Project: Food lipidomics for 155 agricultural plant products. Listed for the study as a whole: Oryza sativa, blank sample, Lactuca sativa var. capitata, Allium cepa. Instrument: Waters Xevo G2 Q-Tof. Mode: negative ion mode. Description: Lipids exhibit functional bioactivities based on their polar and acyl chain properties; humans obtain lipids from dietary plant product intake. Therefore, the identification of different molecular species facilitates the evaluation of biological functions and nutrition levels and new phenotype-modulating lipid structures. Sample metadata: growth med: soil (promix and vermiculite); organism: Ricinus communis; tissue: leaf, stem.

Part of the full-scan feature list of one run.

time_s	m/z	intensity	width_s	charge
737	138.015	3.7e2	3	-
737	671.457	8.6e2	3	-
737	231.935	4.2e2	2	-
737	142.885	4.1e2	2	-
737	127.056	2.7e2	2	-
737	219.843	3.6e2	4	-
737	123.056	2.7e2	1	-
737	182.838	2.0e2	3	-
738	109.042	7.9e2	2	-
738	320.721	4.6e2	1	-
738	288.757	3.0e2	1	-
738	261.893	1.9e2	2	-
738	144.881	4.4e2	7	-
738	693.451	4.0e2	2	-
738	671.468	7.0e2	2	-
738	322.715	5.9e2	3	-
738	695.482	3.2e2	4	-
738	257.818	2.2e2	2	-
739	187.946	4.1e2	2	-
739	162.892	3.2e2	2	-
739	300.211	2.6e2	2	-
739	197.804	5.6e2	4	-
739	195.813	3.9e2	2	-
739	124.053	3.5e2	3	-
739	344.187	2.0e2	7	-
740	195.810	5.7e2	2	-
740	320.712	4.6e2	4	-
741	119.942	3.5e2	2	-
741	106.042	2.9e2	3	-
742	695.463	3.1e2	4	-
742	182.840	2.6e2	4	-
742	187.941	3.5e2	2	-
742	669.449	4.1e2	5	-
743	144.884	6.9e2	2	-
743	254.867	2.8e2	2	-
743	142.881	4.5e2	3	-
743	286.761	2.8e2	2	-
743	189.856	2.9e2	3	-
743	146.880	2.0e2	6	-
744	669.461	7.5e2	2	-
744	197.809	5.7e2	12	-
744	255.826	2.4e2	4	-
744	672.463	2.5e2	2	-
744	485.283	2.9e2	2	-
744	124.055	2.3e2	2	-
744	150.066	2.2e2	1	-
745	219.844	6.4e2	1	-
745	159.892	1.9e2	3	-
745	134.038	2.0e2	3	-
745	231.931	4.2e2	2	-
745	146.968	4.1e2	2	-
745	695.474	2.3e2	3	-
746	195.806	4.4e2	2	-
746	136.050	2.2e2	3	-
746	189.861	1.9e2	4	-
746	671.461	5.4e2	1	-
746	197.811	5.0e2	2	-
746	127.051	3.0e2	2	-
746	320.716	4.8e2	5	-
746	937.536	3.0e2	4	-
746	123.056	2.4e2	2	-
746	187.943	2.2e2	2	-
746	696.461	3.5e2	2	-
747	145.052	5.5e2	1	-
747	142.883	4.6e2	4	-
747	669.451	3.5e2	2	-
747	430.632	2.7e2	4	-
747	670.445	3.2e2	1	-
748	428.628	2.5e2	2	-
748	697.454	1.9e2	2	-
748	324.710	6.0e2	2	-
748	322.720	4.9e2	2	-
748	195.811	4.8e2	2	-
748	197.805	4.7e2	2	-
748	669.433	3.4e2	2	-
749	199.806	4.2e2	2	-
749	320.716	3.3e2	1	-
749	673.480	2.7e2	3	-
749	938.546	3.2e2	2	-
749	110.038	2.3e2	2	-
749	157.932	2.5e2	1	-
749	162.843	2.1e2	2	-
749	156.894	2.1e2	3	-
750	671.460	6.7e2	3	-
750	322.714	4.9e2	7	-
750	695.464	2.8e2	2	-
750	320.721	6.8e2	3	-
750	937.532	2.8e2	2	-
751	146.964	6.1e2	3	-
751	695.474	2.9e2	4	-
751	159.977	2.8e2	2	-
751	221.847	3.7e2	2	-
751	197.811	4.9e2	2	-
752	322.718	5.3e2	7	-
752	320.714	5.1e2	4	-
752	221.840	2.4e2	2	-
752	139.011	2.8e2	2	-
752	672.456	2.5e2	1	-
752	286.758	2.1e2	2	-
753	673.473	3.4e2	3	-
753	671.468	6.2e2	3	-
754	195.811	3.5e2	2	-
754	134.895	2.7e2	1	-
754	157.933	2.4e2	1	-
754	195.807	7.3e2	2	-
754	124.052	2.6e2	2	-
754	162.886	2.3e2	2	-
754	144.882	7.3e2	6	-
754	187.943	6.3e2	2	-
754	142.881	5.5e2	1	-
754	319.230	2.4e2	3	-
755	672.476	2.5e2	4	-
755	142.886	3.4e2	2	-
756	697.479	3.8e2	3	-
756	299.202	4.0e2	2	-
757	138.020	3.4e2	2	-
757	255.824	2.5e2	2	-
757	139.003	2.4e2	2	-
757	107.024	3.1e2	6	-
757	697.492	2.9e2	3	-
758	299.207	4.8e2	2	-
758	221.848	2.9e2	2	-
758	134.892	2.2e2	2	-
758	146.967	6.6e2	5	-
758	139.007	2.5e2	1	-
758	695.471	7.4e2	2	-
758	134.034	5.2e2	1	-
758	673.486	2.7e2	3	-
759	136.895	3.3e2	2	-
759	106.041	3.3e2	1	-
759	137.037	2.8e2	2	-
759	182.838	4.1e2	2	-
759	124.055	2.3e2	2	-
760	160.893	2.1e2	4	-
760	320.717	5.0e2	6	-
760	142.882	5.5e2	4	-
761	672.466	4.6e2	1	-
761	324.709	2.9e2	3	-
761	159.977	2.7e2	2	-
761	187.944	4.2e2	2	-
762	158.978	6.1e2	2	-
763	669.442	3.7e2	4	-
763	137.034	2.2e2	3	-
763	697.474	7.0e2	2	-
763	123.060	2.1e2	2	-
763	693.448	4.7e2	4	1
764	100.935	5.5e2	3	-
764	148.053	4.0e2	3	-
764	324.710	2.5e2	1	-
764	739.456	2.3e2	3	-
764	695.458	5.7e2	5	-
764	138.027	3.0e2	3	-
764	187.946	2.7e2	5	-
765	322.715	7.3e2	6	-
765	693.457	3.7e2	3	-
765	195.813	2.1e2	2	-
765	142.884	8.9e2	2	-
765	158.975	5.7e2	4	-
766	696.469	4.6e2	2	-
766	318.724	3.8e2	4	-
766	672.465	5.9e2	5	-
766	320.714	6.2e2	2	-
766	697.484	4.9e2	6	-
766	123.060	2.8e2	2	-
766	699.502	3.8e2	4	-
766	197.808	3.8e2	2	-
766	261.893	3.7e2	7	-
767	214.880	3.0e2	1	-
767	324.711	4.0e2	2	-
767	257.824	3.4e2	3	-
767	263.893	3.7e2	3	-
767	698.488	3.5e2	2	-
767	257.817	2.2e2	2	-
767	144.882	7.5e2	4	-
767	322.720	4.6e2	3	-
767	162.837	3.5e2	1	-
768	187.861	5.0e2	2	-
768	160.840	3.1e2	2	-
768	255.824	3.6e2	2	-
768	169.875	3.6e2	1	-
768	700.498	2.5e2	2	-
769	324.719	3.2e2	2	-
769	162.842	2.9e2	3	-
769	136.055	2.3e2	1	-
769	696.466	3.2e2	2	-
769	672.476	2.7e2	2	-
770	669.451	8.4e2	6	-
770	693.445	4.8e2	3	-
770	243.895	2.4e2	3	-
771	322.716	6.4e2	4	-
771	257.815	3.8e2	2	-
771	223.840	1.9e2	2	-
771	197.808	3.9e2	2	-
771	187.945	2.0e2	3	-
772	187.867	5.6e2	2	-
772	189.861	3.6e2	2	-
772	695.465	8.3e2	11	-
772	697.472	4.9e2	1	-
773	669.443	7.2e2	2	-
773	121.042	4.9e2	2	-
773	221.840	4.6e2	2	-
773	221.845	8.1e2	3	-
773	144.883	4.8e2	1	-
773	670.459	3.3e2	4	-
773	162.838	3.2e2	5	-
773	107.028	2.3e2	2	-
773	144.023	2.0e2	2	-
773	136.051	2.0e2	2	-
773	106.043	2.3e2	3	-
774	673.482	3.1e2	2	-
774	124.051	2.8e2	1	-
775	670.445	2.5e2	2	-
775	697.479	4.5e2	3	-
776	100.935	6.2e2	3	-
776	158.979	4.0e2	3	-
776	257.819	2.4e2	4	-
776	219.847	6.2e2	4	-
776	146.965	4.6e2	5	-
776	146.968	5.1e2	3	-
776	122.039	3.4e2	3	-
777	324.715	4.1e2	2	-
777	691.440	2.6e2	3	-
777	318.720	2.5e2	4	-
777	191.860	2.4e2	2	-
777	162.839	3.8e2	4	-
777	819.530	3.5e2	5	-
778	221.844	3.5e2	3	-
778	146.038	2.5e2	2	-
778	160.843	4.8e2	2	-
778	261.895	2.8e2	3	-
778	130.968	2.3e2	3	-
779	174.958	8.8e2	3	-
779	693.444	7.6e2	1	-
779	182.840	2.4e2	2	-
780	109.040	7.9e2	3	-
780	322.721	6.3e2	3	-
780	669.455	3.7e2	4	-
780	304.913	2.8e2	2	-
780	144.881	2.5e2	2	-
781	673.491	2.9e2	2	-
781	697.486	3.0e2	5	-
781	324.717	2.8e2	2	-
781	124.051	3.7e2	1	-
781	130.966	2.9e2	4	-
781	164.838	2.2e2	1	-
782	187.859	3.3e2	9	-
782	261.894	2.7e2	2	-
782	136.049	2.7e2	1	-
782	189.861	4.2e2	2	-
782	671.480	3.3e2	3	-
783	144.885	2.7e2	2	-
783	142.882	2.2e2	5	-
783	669.447	5.5e2	2	-
783	693.451	2.8e2	2	-
784	160.841	3.8e2	2	-
784	144.879	2.7e2	3	-
785	221.848	3.2e2	3	-
785	320.717	8.4e2	10	-
785	144.885	3.2e2	3	-
786	324.713	2.4e2	2	-
786	136.051	2.2e2	1	-
786	146.966	7.3e2	4	-
787	320.720	7.3e2	2	-
787	671.456	3.5e2	3	-
788	130.968	3.5e2	2	-
788	148.049	5.4e2	1	-
789	261.892	2.1e2	3	-
789	318.721	2.3e2	5	-
789	320.717	6.6e2	1	-
789	107.025	2.4e2	2	-
790	671.471	3.8e2	2	-
790	134.863	4.5e2	3	-
790	146.937	2.1e2	4	-
790	160.841	5.3e2	16	-
790	180.923	3.9e2	2	-
790	252.998	2.1e2	2	-
791	130.967	2.0e2	2	-
792	107.023	5.5e2	2	-
792	162.839	3.7e2	7	-
792	137.011	2.0e2	2	-
793	187.860	6.6e2	9	-
793	174.957	4.4e2	3	-
793	167.880	2.2e2	2	-
793	134.866	3.8e2	5	-
793	146.965	5.0e2	4	-
793	221.838	2.9e2	2	-
793	106.040	5.4e2	2	-
793	671.457	2.4e2	2	-
793	130.964	2.2e2	5	-
794	146.881	2.4e2	3	-
794	132.867	3.8e2	2	-
794	189.860	4.4e2	4	-
794	130.039	2.5e2	2	-
794	322.715	6.7e2	4	-
794	219.844	6.4e2	12	-
794	121.037	2.8e2	1	-
794	119.022	2.5e2	2	-
794	261.888	2.2e2	3	-
795	255.826	2.0e2	2	-
795	162.838	6.1e2	3	-
795	182.918	3.6e2	3	-
795	197.808	2.5e2	2	-
796	109.040	8.0e2	5	-
796	697.495	2.0e2	2	-
796	164.837	6.1e2	1	-
796	210.944	5.8e2	3	-
796	141.866	3.0e2	4	-
797	210.951	3.6e2	3	-
797	671.460	3.6e2	2	-
798	182.922	7.3e2	3	-
798	219.844	5.3e2	2	-
798	146.963	2.7e2	6	-
798	136.866	2.6e2	2	-
798	133.041	1.9e2	2	-
798	174.956	3.3e2	4	-
799	144.880	5.1e2	3	-
799	136.862	3.5e2	3	-
800	257.824	2.9e2	3	-
800	219.843	6.9e2	2	-
800	324.707	3.1e2	4	-
800	121.039	2.8e2	2	-
800	206.970	2.1e2	3	-
801	221.840	6.4e2	2	-
801	180.923	7.2e2	2	-
801	276.740	2.7e2	2	-
801	189.864	2.4e2	4	-
802	189.858	4.2e2	4	-
802	134.034	3.8e2	1	-
802	142.880	6.0e2	2	-
802	182.841	2.3e2	2	-
802	130.040	2.2e2	1	-
802	102.947	2.0e2	2	-
802	210.946	4.0e2	5	-
802	182.922	3.7e2	2	-
802	123.056	2.2e2	3	-
803	322.714	4.8e2	10	-
803	278.737	2.8e2	6	-
803	195.812	2.5e2	4	-
804	199.802	2.5e2	3	-
804	318.716	2.6e2	4	-
804	324.714	3.6e2	5	-
805	232.759	8.3e2	3	-
805	182.923	4.4e2	2	-
805	136.866	2.0e2	3	-
805	219.846	6.4e2	7	-
805	162.841	5.4e2	4	-
805	187.865	3.4e2	4	-
806	320.719	6.2e2	1	-
807	189.862	3.5e2	2	-
807	109.043	3.0e2	3	-
807	261.896	2.0e2	2	-
808	182.919	4.8e2	2	-
808	219.844	8.1e2	3	-
808	210.952	5.2e2	5	-
808	197.809	5.0e2	2	-
809	322.723	2.0e2	2	-
809	189.856	2.1e2	3	-
809	206.971	2.6e2	2	-
809	187.864	3.1e2	2	-
810	257.821	2.5e2	5	-
810	324.713	2.9e2	2	-
810	214.884	2.3e2	8	-
810	146.967	7.1e2	2	-
810	136.859	4.0e2	2	-
810	182.918	3.3e2	4	-
810	195.813	2.4e2	4	-
811	136.866	3.1e2	4	-
811	142.878	2.9e2	1	-
811	160.836	2.1e2	3	-
811	219.847	6.2e2	3	-
812	206.972	3.8e2	2	-
812	143.867	2.5e2	3	-
812	178.976	2.0e2	2	-
813	162.842	4.6e2	3	-
813	160.841	3.5e2	2	-
813	187.858	5.1e2	1	-
814	320.715	4.6e2	4	-
814	324.709	2.9e2	3	-
814	144.881	2.8e2	3	-
814	180.924	6.6e2	6	-
814	257.824	3.7e2	1	-
814	210.950	6.3e2	5	-
814	182.922	4.3e2	3	-
815	278.742	3.0e2	1	-
815	100.932	2.9e2	2	-
815	143.867	3.4e2	2	-
815	189.861	3.1e2	2	-
815	234.763	2.3e2	2	-
815	178.977	2.0e2	2	-
815	144.886	2.1e2	3	-
815	168.887	2.0e2	2	-
815	197.808	4.3e2	6	-
816	109.042	8.5e2	5	-
816	206.969	3.5e2	2	-
817	219.844	8.1e2	5	-
817	276.747	2.8e2	3	-
817	197.804	3.3e2	2	-
817	256.962	3.2e2	2	-
818	320.720	5.4e2	2	-
818	134.035	2.1e2	2	-
